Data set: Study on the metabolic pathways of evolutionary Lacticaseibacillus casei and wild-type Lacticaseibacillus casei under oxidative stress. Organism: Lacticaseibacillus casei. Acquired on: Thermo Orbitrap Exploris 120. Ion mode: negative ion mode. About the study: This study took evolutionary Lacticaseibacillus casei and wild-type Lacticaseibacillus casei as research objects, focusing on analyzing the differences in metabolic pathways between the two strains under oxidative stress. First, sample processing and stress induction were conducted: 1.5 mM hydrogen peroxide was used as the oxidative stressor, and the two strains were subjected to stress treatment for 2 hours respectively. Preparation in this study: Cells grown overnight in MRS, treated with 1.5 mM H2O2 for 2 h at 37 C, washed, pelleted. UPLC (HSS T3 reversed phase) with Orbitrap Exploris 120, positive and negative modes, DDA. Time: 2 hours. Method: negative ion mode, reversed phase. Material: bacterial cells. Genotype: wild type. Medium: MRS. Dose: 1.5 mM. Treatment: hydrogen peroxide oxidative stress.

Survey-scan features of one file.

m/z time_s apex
728.3618 190 3.9e5
341.1831 190 2.1e6
426.2360 190 2.0e6
965.4712 190 2.0e6
251.1040 190 1.0e6
470.1905 190 9.5e5
470.2625 190 8.8e5
835.3593 190 8.1e5
412.1840 190 7.4e5
459.2467 190 6.5e5
612.3004 190 5.9e5
235.1090 190 5.6e5
882.4066 190 5.5e5
634.2479 190 4.6e5
743.8098 190 4.4e5
959.4218 190 4.0e5
409.2459 191 2.5e6
937.9134 191 1.6e6
342.1308 191 1.3e6
385.1731 191 9.9e5
679.3070 191 9.2e5
855.3867 191 8.2e5
484.2064 191 6.1e5
993.4678 191 4.6e5
815.3674 191 4.3e5
290.0886 191 4.1e5
388.1728 191 2.0e6
457.2296 191 8.2e5
697.3178 191 7.6e5
386.2043 191 6.0e5
587.2683 191 5.0e5
569.2583 191 2.5e6
784.3492 191 1.6e6
389.0728 191 8.0e5
393.1415 191 6.6e5
881.4022 191 6.3e5
316.1881 191 6.1e5
408.1416 191 5.5e5
603.2631 191 4.0e5
344.1828 192 1.6e6
829.3705 192 1.5e6
469.2419 192 1.3e6
278.1149 192 1.2e6
427.2202 192 1.2e6
711.3310 192 9.9e5
807.4024 192 8.8e5
920.4127 192 8.2e5
577.2267 192 8.2e5
360.1778 192 8.1e5
710.3498 192 8.0e5
431.1788 192 7.0e5
344.2191 192 6.5e5
682.3540 192 6.1e5
622.3222 192 4.9e5
809.8792 192 4.4e5
808.3915 192 4.2e5
688.3153 192 4.1e5
502.2160 192 2.6e6
484.2417 192 2.1e6
366.1309 192 1.4e6
543.2429 192 1.3e6
556.2616 192 1.2e6
671.3019 192 1.2e6
260.1043 192 1.1e6
903.3853 192 1.1e6
584.3049 192 5.5e5
632.2694 192 1.1e6
978.4557 192 7.2e5
308.1255 192 6.1e5
391.2093 192 5.1e5
783.3545 192 4.1e5
369.1781 192 2.3e6
328.1517 192 2.1e6
298.1411 192 9.9e5
555.2787 192 6.1e5
559.6851 192 5.6e5
372.1414 192 4.3e5
391.1387 192 4.3e5
695.3363 192 4.2e5
259.1301 193 1.9e6
376.1879 193 1.1e6
664.2686 193 8.6e5
293.1146 193 6.3e5
387.2249 193 5.4e5
542.2136 193 4.1e5
608.3057 193 1.3e6
885.9028 193 1.1e6
628.2931 193 1.0e6
627.3118 193 9.1e5
544.2651 193 4.7e5
560.2395 193 4.3e5
604.2472 193 1.9e6
541.2628 193 1.8e6
470.2260 193 1.5e6
693.3224 193 1.2e6
786.3660 193 1.1e6
735.2251 193 7.2e5
598.2847 193 6.9e5
718.8200 193 6.9e5
322.1412 193 6.2e5
601.3019 193 4.5e5
604.2780 194 1.3e6
372.2141 194 8.6e5
483.2575 194 5.7e5
729.3441 194 5.4e5
279.0989 194 2.3e6
229.1560 194 1.3e6
261.0883 194 1.1e6
343.1987 194 9.1e5
274.1200 194 6.6e5
397.2459 194 5.2e5
600.3004 194 5.0e5
712.3081 194 4.5e5
862.8616 194 4.3e5
691.2356 194 2.8e6
456.2467 194 2.1e6
474.2212 194 1.1e6
527.2474 194 6.5e5
201.1247 194 6.4e5
443.1932 194 6.2e5
550.2509 194 5.9e5
691.3063 194 5.8e5
459.2105 194 5.0e5
431.2151 194 4.5e5
356.1465 194 2.8e6
596.2724 194 5.8e5
685.3146 194 5.7e5
556.2750 194 5.7e5
360.1414 194 3.9e5
884.4023 195 2.3e6
509.2735 195 2.1e6
633.2906 195 1.9e6
369.2146 195 1.9e6
608.2250 195 1.0e6
495.2232 195 8.6e5
454.2308 195 8.3e5
614.3524 195 6.6e5
778.3445 195 6.5e5
401.2047 195 5.2e5
420.1417 195 4.5e5
802.8649 195 4.2e5
569.2947 195 2.9e6
355.1989 195 2.1e6
679.3423 195 6.0e5
553.2999 195 4.5e5
222.0774 195 2.2e6
246.1349 195 1.1e6
156.1032 195 8.8e5
809.8791 195 7.1e5
754.3766 195 4.9e5
437.1796 195 4.5e5
158.0825 196 1.9e6
350.1359 196 1.0e6
552.2317 196 8.5e5
634.2893 196 8.2e5
209.0457 196 7.5e5
314.1726 196 6.9e5
866.3767 196 6.4e5
320.1619 196 4.4e5
804.3642 196 3.9e5
284.1619 196 1.9e6
812.3815 196 1.1e6
407.1573 196 1.1e6
656.3633 196 6.7e5
901.9066 196 4.3e5
344.2193 196 4.2e5
405.1780 196 4.0e5
378.1789 196 3.9e5
663.3009 196 1.4e6
284.1255 196 8.5e5
457.1947 196 7.5e5
751.3280 196 7.5e5
292.1307 196 6.3e5
380.1467 196 5.9e5
509.2379 196 4.7e5
719.3055 196 3.9e5
640.2960 196 3.3e6
844.8663 196 1.1e6
336.1205 196 1.0e6
499.2166 196 8.9e5
934.4668 196 7.7e5
657.2742 196 6.3e5
780.8520 196 5.6e5
293.1509 196 5.5e5
585.2893 196 4.1e5
369.1782 197 1.4e6
364.1283 197 1.4e6
585.2538 197 6.5e5
864.4604 197 6.2e5
74.7046 197 4.4e5
71.3683 197 4.1e5
638.2799 197 1.5e6
303.0626 197 1.5e6
997.4608 197 1.4e6
596.3055 197 1.4e6
385.2094 197 9.6e5
415.2202 197 8.2e5
513.2683 197 7.5e5
413.2044 197 6.8e5
774.3482 197 6.6e5
840.8872 197 4.1e5
566.2942 197 4.1e5
298.1775 197 1.0e6
954.4588 197 8.9e5
457.2434 197 4.4e5
397.2215 197 4.4e5
599.3056 197 4.1e5
472.2418 198 2.4e6
776.3962 198 1.3e6
426.1996 198 1.2e6
833.4193 198 1.0e6
829.3871 198 8.2e5
539.2481 198 5.6e5
523.2527 198 5.4e5
470.2619 198 5.2e5
78.1456 198 4.4e5
729.3950 198 4.1e5
183.1140 198 4.0e5
872.4391 198 3.3e6
580.3105 198 3.1e6
326.2088 198 2.0e6
365.1567 198 7.6e5
551.2840 198 6.0e5
900.9519 198 5.7e5
594.3265 198 5.2e5
498.2215 198 5.1e5
567.2409 198 4.9e5
600.2645 198 4.5e5
566.2592 198 4.3e5
877.4441 198 2.9e6
308.1354 198 7.5e5
371.2666 198 7.2e5
656.2908 198 5.2e5
852.8643 198 5.1e5
622.2851 198 4.3e5
667.3428 198 2.3e6
343.1988 198 1.6e6
314.2088 198 1.3e6
628.3112 198 1.3e6
738.3801 198 1.3e6
448.2303 198 1.1e6
216.0879 198 1.1e6
330.2037 198 8.5e5
514.2159 198 8.5e5
667.3064 198 7.0e5
438.2362 198 6.6e5
754.3394 198 5.7e5
867.4247 198 5.5e5
403.1727 198 4.6e5
622.3213 198 4.3e5
315.0660 198 4.1e5
485.1891 198 4.0e5
451.1474 199 2.2e6
741.3423 199 1.4e6
683.3712 199 1.2e6
716.3490 199 6.9e5
473.2255 199 6.8e5
350.1722 199 5.7e5
801.8946 199 5.0e5
627.2639 199 3.9e5
440.2518 199 1.9e6
722.3010 199 1.3e6
455.0977 199 9.0e5
240.1356 199 8.3e5
995.9554 199 6.6e5
571.2740 199 6.2e5
901.4038 199 6.0e5
836.8695 199 5.9e5
989.5086 199 4.9e5
429.1994 199 4.8e5
796.3863 199 4.8e5
698.2530 199 4.5e5
293.1146 199 2.9e6
381.1781 199 2.8e6
862.4440 199 2.5e6
342.1671 199 1.4e6
456.2104 199 6.9e5
215.1039 199 5.8e5
517.2418 199 5.5e5
528.2322 199 4.7e5
213.0883 199 4.6e5
771.3725 199 4.5e5
399.2250 199 4.3e5
425.2049 199 2.6e6
452.2155 199 1.9e6
444.2463 199 4.9e5
717.8362 199 4.8e5
452.2506 199 4.6e5
290.1150 199 4.4e5
298.1411 200 3.0e6
370.1622 200 2.8e6
322.1541 200 1.7e6
624.3369 200 1.6e6
447.2252 200 8.4e5
853.4097 200 5.4e5
334.1178 200 4.7e5
810.4022 200 9.1e5
740.3591 200 8.7e5
651.2561 200 8.2e5
714.3311 200 6.6e5
689.2913 200 5.0e5
546.7350 200 2.5e6
547.2300 200 1.6e6
314.1360 200 8.1e5
573.3262 200 6.8e5
553.2634 200 6.6e5
371.1567 200 5.8e5
433.1365 200 5.8e5
786.4019 200 5.7e5
449.2045 200 5.6e5
324.1930 200 5.5e5
709.3534 200 4.8e5
75.7070 200 4.3e5
324.1571 201 3.0e6
243.1716 201 1.2e6
284.1254 201 1.2e6
322.1147 201 1.1e6
739.3638 201 7.6e5
611.2683 201 7.1e5
235.1090 201 4.6e5
260.1043 201 2.4e6
252.0879 201 1.3e6
356.1465 201 1.1e6
612.3002 201 7.1e5
869.4395 201 1.1e6
802.9070 201 1.0e6
655.3428 201 8.2e5
287.1251 201 7.2e5
539.2843 201 7.0e5
406.1982 201 3.9e5
744.3404 201 3.1e6
509.2733 201 1.4e6
596.2695 201 1.3e6
804.3548 201 8.8e5
551.3205 201 7.2e5
293.1510 201 6.3e5
187.0726 201 6.0e5
470.1908 201 5.3e5
769.8495 201 5.1e5
863.4317 201 4.2e5
632.2693 202 3.0e6
330.2037 202 2.8e6
693.3222 202 1.8e6
433.2108 202 9.2e5
325.1196 202 8.1e5
175.0613 202 8.0e5
388.1513 202 5.5e5
528.2672 202 5.3e5
230.1148 202 4.6e5
461.1892 202 4.5e5
350.1723 202 4.3e5
271.1665 202 1.8e6
299.1153 202 9.8e5
443.1786 202 3.1e6
557.2947 202 7.2e5
919.9189 202 6.0e5
911.4257 202 4.3e5
82.2667 202 4.1e5
834.9244 202 4.0e5
555.3158 203 2.1e6
721.3895 203 5.7e5
498.2940 203 5.4e5
509.2379 203 4.4e5
261.1377 203 4.3e5
316.1880 203 2.7e6
610.2850 203 2.0e6
342.1670 203 1.6e6
598.3211 203 1.4e6
401.2405 203 1.3e6
491.2181 203 9.8e5
486.2569 203 7.3e5
405.2247 203 5.2e5
866.3908 203 2.2e6
805.4221 203 1.7e6
922.4284 203 1.1e6
678.2985 203 7.5e5
637.3572 203 6.6e5
738.3247 203 5.8e5
872.9176 203 5.3e5
445.2307 203 4.6e5
778.4112 203 1.4e6
447.1890 203 4.7e5
553.2311 204 3.1e6
733.3171 204 2.2e6
682.3413 204 2.1e6
770.3719 204 1.9e6
697.3172 204 1.6e6
726.3802 204 1.5e6
312.1567 204 1.5e6
545.2380 204 1.2e6
771.3512 204 1.1e6
227.1402 204 1.0e6
415.2201 204 8.6e5
378.2034 204 6.0e5
558.2779 204 4.4e5
535.2885 204 4.0e5
400.2201 204 3.9e5
636.3007 204 3.3e6
355.1623 204 2.7e6
592.2662 204 2.1e6
